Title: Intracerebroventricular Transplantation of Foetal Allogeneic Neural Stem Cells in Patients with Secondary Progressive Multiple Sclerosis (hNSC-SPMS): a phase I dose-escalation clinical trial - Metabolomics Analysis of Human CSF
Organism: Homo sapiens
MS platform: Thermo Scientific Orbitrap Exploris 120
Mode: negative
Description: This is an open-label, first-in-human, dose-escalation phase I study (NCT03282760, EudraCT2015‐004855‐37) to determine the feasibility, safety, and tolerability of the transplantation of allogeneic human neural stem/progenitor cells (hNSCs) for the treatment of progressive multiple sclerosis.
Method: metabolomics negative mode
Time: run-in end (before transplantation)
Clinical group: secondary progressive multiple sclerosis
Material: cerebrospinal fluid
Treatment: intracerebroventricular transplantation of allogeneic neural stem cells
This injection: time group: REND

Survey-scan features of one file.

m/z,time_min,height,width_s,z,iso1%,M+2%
661.2393,2.30,1.2e5,2,-,-,-
284.2676,2.30,1.2e5,7,-,-,-
509.1008,2.31,4.2e5,1,-,-,-
487.0168,2.31,4.1e5,3,-,-,-
403.3247,2.31,2.8e5,6,-,-,-
953.1219,2.31,2.2e5,4,-,-,-
405.2857,2.31,1.1e5,3,-,-,-
367.2129,2.31,1.2e6,1,1,15,-
729.1416,2.31,7.9e5,3,-,-,-
271.2279,2.31,6.9e5,2,-,-,-
248.0800,2.31,4.1e5,10,-,-,-
662.0563,2.31,2.5e5,1,-,-,-
955.1218,2.31,1.4e5,4,-,-,-
421.1483,2.31,1.2e5,4,-,-,-
685.1697,2.31,8.7e4,3,-,-,-
689.1446,2.32,7.3e5,3,1,70,37
731.1396,2.32,3.2e5,3,1,54,-
745.1179,2.32,2.1e5,3,-,-,-
639.1278,2.32,1.3e5,2,-,-,-
617.1015,2.32,1.3e5,3,-,-,-
277.0334,2.32,7.8e4,4,-,-,-
664.1226,2.32,1.5e6,3,1,49,22
463.0590,2.32,1.0e6,3,1,31,18
595.1195,2.32,9.1e5,3,1,52,-
391.0195,2.32,2.4e5,2,-,-,-
283.0495,2.32,2.4e5,2,-,-,-
352.2015,2.32,1.8e5,4,-,-,-
392.3173,2.32,1.5e5,5,-,-,-
843.5937,2.32,7.3e4,2,-,-,-
269.2122,2.32,4.1e5,3,-,-,-
377.0391,2.32,3.3e5,1,-,-,-
197.1547,2.32,2.4e5,2,-,-,-
327.0943,2.32,2.0e5,1,-,-,-
381.1952,2.32,1.5e5,1,-,-,-
831.5951,2.32,1.3e5,5,-,-,-
127.8974,2.32,1.1e5,7,-,-,-
688.1442,2.33,1.3e6,3,-,-,-
593.1223,2.33,7.3e5,3,1,44,-
629.1435,2.33,3.8e5,2,1,43,-
451.2914,2.33,1.6e5,4,-,-,-
795.1663,2.33,7.1e4,4,-,-,-
499.0721,2.33,1.2e6,2,-,-,-
445.0848,2.33,9.1e5,1,-,-,-
501.0687,2.33,6.7e5,1,-,-,-
705.0972,2.33,6.0e5,2,1,59,64
463.0953,2.33,5.9e5,2,-,-,-
730.1422,2.33,5.1e5,3,-,-,-
715.1259,2.33,4.8e5,3,1,59,34
358.9931,2.33,2.2e5,4,-,-,-
326.1877,2.33,1.8e5,8,-,-,-
535.4028,2.33,1.5e5,5,1,34,-
253.0753,2.33,1.3e5,3,-,-,-
147.9465,2.33,1.2e5,4,-,-,-
524.0803,2.33,9.5e4,2,-,-,-
367.2618,2.34,1.1e6,6,-,-,-
669.1206,2.34,1.0e6,2,1,53,44
443.2422,2.34,6.3e5,12,-,-,-
333.1381,2.34,2.8e5,2,-,-,-
470.2609,2.34,1.6e5,3,-,-,-
792.5313,2.34,1.3e5,3,-,-,-
450.2969,2.34,9.5e4,3,-,-,-
902.5220,2.34,9.4e4,4,-,-,-
835.1325,2.34,8.8e4,2,1,70,-
185.1547,2.34,1.2e6,1,-,-,-
943.1843,2.34,4.0e5,4,1,81,100
82.9541,2.34,3.6e5,9,-,-,-
94.9808,2.34,1.7e5,6,-,-,-
732.1161,2.34,1.5e5,3,1,50,50
281.2486,2.34,1.3e5,5,-,-,-
179.0350,2.34,1.1e5,5,-,-,-
585.5285,2.34,9.4e4,4,-,-,-
469.2922,2.34,8.9e4,2,-,-,-
806.1055,2.34,8.0e4,4,-,-,-
333.2284,2.35,7.8e5,1,-,-,-
485.0199,2.35,7.6e5,1,-,-,-
509.0644,2.35,5.8e5,2,-,-,-
559.2068,2.35,1.8e5,1,-,-,-
194.9058,2.35,1.2e5,4,-,-,-
355.2490,2.35,1.2e5,3,-,-,-
805.5791,2.35,9.0e4,4,-,-,-
611.3838,2.35,9.0e4,5,-,-,-
449.0977,2.35,1.1e6,1,-,-,-
507.0309,2.35,9.2e5,1,-,-,-
413.0154,2.35,7.0e5,1,-,-,-
377.0389,2.35,5.4e5,1,-,-,-
436.0411,2.35,3.9e5,1,-,-,-
437.1278,2.35,3.9e5,2,-,-,-
437.0594,2.35,2.5e5,1,-,-,-
368.2655,2.35,2.4e5,5,-,-,-
358.0130,2.35,2.3e5,2,-,-,-
495.0491,2.35,2.1e5,1,-,-,-
659.0272,2.35,1.8e5,2,-,-,-
293.1793,2.35,1.6e5,7,-,-,-
434.0117,2.35,1.5e5,2,-,-,-
581.0495,2.35,1.3e5,3,-,-,-
423.1122,2.35,1.3e5,1,-,-,-
497.0928,2.35,1.1e5,5,-,-,-
579.3575,2.35,1.0e5,3,-,-,-
279.1637,2.35,7.7e4,4,-,-,-
357.0134,2.36,5.2e5,1,-,-,-
